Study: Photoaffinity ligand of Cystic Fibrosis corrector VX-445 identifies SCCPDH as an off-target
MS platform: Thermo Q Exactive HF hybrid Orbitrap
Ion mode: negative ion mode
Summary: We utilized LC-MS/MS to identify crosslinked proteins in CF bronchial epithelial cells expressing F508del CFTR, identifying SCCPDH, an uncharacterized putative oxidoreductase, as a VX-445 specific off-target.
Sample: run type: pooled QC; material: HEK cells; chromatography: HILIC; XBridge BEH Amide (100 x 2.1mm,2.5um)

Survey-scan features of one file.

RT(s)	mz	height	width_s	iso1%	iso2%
1242	132.867	2.1e5	8	-	-
1242	96.970	1.9e5	10	-	-
1243	89.024	9.3e4	8	-	-
1245	90.010	5.3e4	275	-	-
1245	107.025	5.4e4	295	-	-
1247	132.867	2.0e5	11	-	-
1248	78.959	6.8e4	4	-	-
1248	89.024	8.6e4	2	-	-
1252	89.024	8.5e4	5	-	-
1254	96.970	2.0e5	5	-	-
1254	146.965	9.3e4	35	-	-
1256	190.928	9.9e4	6	-	-
1256	174.956	1.2e5	5	-	-
1258	89.024	9.2e4	29	-	-
1262	96.970	1.9e5	30	-	-
1262	190.928	9.9e4	15	-	-
1267	78.959	7.4e4	83	-	-
1271	174.956	1.3e5	88	-	-
1271	146.965	9.0e4	17	-	-
1282	190.928	9.6e4	34	-	-
1285	106.041	1.2e5	1	-	-
1285	109.040	4.6e4	328	-	-
1286	89.024	8.6e4	13	-	-
1288	146.965	8.4e4	5	-	-
1288	132.867	1.9e5	4	-	-
1290	96.970	1.9e5	6	-	-
1291	146.938	6.0e4	5	-	-
1293	132.867	1.9e5	4	-	-
1296	96.970	1.8e5	2	-	-
1297	132.867	1.7e5	2	-	-
1298	132.867	1.9e5	6	-	-
1298	89.024	9.2e4	34	-	-
1302	132.867	2.0e5	6	-	-
1308	146.965	9.3e4	22	-	-
1310	132.867	1.8e5	4	-	-
1311	146.938	6.0e4	292	-	-
1312	96.970	1.8e5	18	-	-
1316	96.970	1.8e5	2	-	-
1317	132.867	2.0e5	7	-	-
1319	132.867	1.9e5	2	-	-
1319	96.970	1.8e5	3	-	-
1324	132.867	1.8e5	4	-	-
1324	146.965	9.0e4	13	-	-
1325	164.956	3.9e4	721	-	-
1327	132.867	2.0e5	25	-	-
1333	132.867	1.9e5	3	-	-
1335	78.959	6.2e4	217	-	-
1339	106.040	1.1e5	1	-	-
1350	174.956	9.8e4	123	-	-
1356	132.867	1.9e5	10	-	-
1361	146.965	9.0e4	49	-	-
1364	96.970	1.7e5	48	-	-
1366	132.867	1.9e5	16	-	-
1376	132.867	1.9e5	3	-	-
1381	132.867	1.9e5	6	-	-
1385	132.867	1.9e5	2	-	-
1387	132.867	1.8e5	2	-	-
1387	106.041	1.0e5	1	-	-
1392	132.867	2.0e5	5	-	-
1394	132.867	1.9e5	2	-	-
1403	132.867	1.9e5	9	-	-
1405	190.928	8.9e4	282	-	-
1409	132.867	1.9e5	7	-	-
1412	96.970	1.5e5	175	-	-
1414	106.041	8.4e4	2	-	-
1418	132.867	1.9e5	17	-	-
1430	106.041	1.0e5	1	-	-
1433	132.867	1.8e5	3	-	-
1441	132.867	1.8e5	8	-	-
1444	132.867	1.7e5	3	-	-
1447	132.867	1.8e5	3	-	-
1456	106.041	1.3e5	2	-	-
1464	132.867	1.8e5	18	-	-
1484	132.867	1.8e5	20	-	-
1485	106.041	1.0e5	1	-	-
1488	132.867	1.7e5	27	-	-
1489	106.041	1.0e5	1	-	-
1492	106.041	1.0e5	3	-	-
1497	106.041	1.4e5	1	-	-
1509	106.040	1.7e5	1	-	-
1513	106.041	1.4e5	2	-	-
1516	132.867	1.6e5	7	-	-
1517	106.041	1.1e5	2	-	-
1526	106.041	1.3e5	1	-	-
1527	132.867	1.7e5	10	-	-
1531	106.041	2.0e5	1	-	-
1540	106.041	2.2e5	1	5	-
1545	106.041	1.4e5	1	-	-
1553	106.041	1.3e5	1	-	-
1565	106.041	1.6e5	2	-	-
1575	106.041	1.2e5	1	-	-
1582	106.041	1.3e5	1	-	-
1599	106.041	1.5e5	1	-	-
1607	106.041	1.1e5	4	-	-
1620	106.041	1.3e5	2	-	-
1623	94.995	3.1e4	363	-	-
1624	106.041	1.0e5	2	-	-
1629	106.041	1.2e5	2	-	-
1636	106.040	1.3e5	1	-	-
1653	106.041	1.6e5	2	-	-
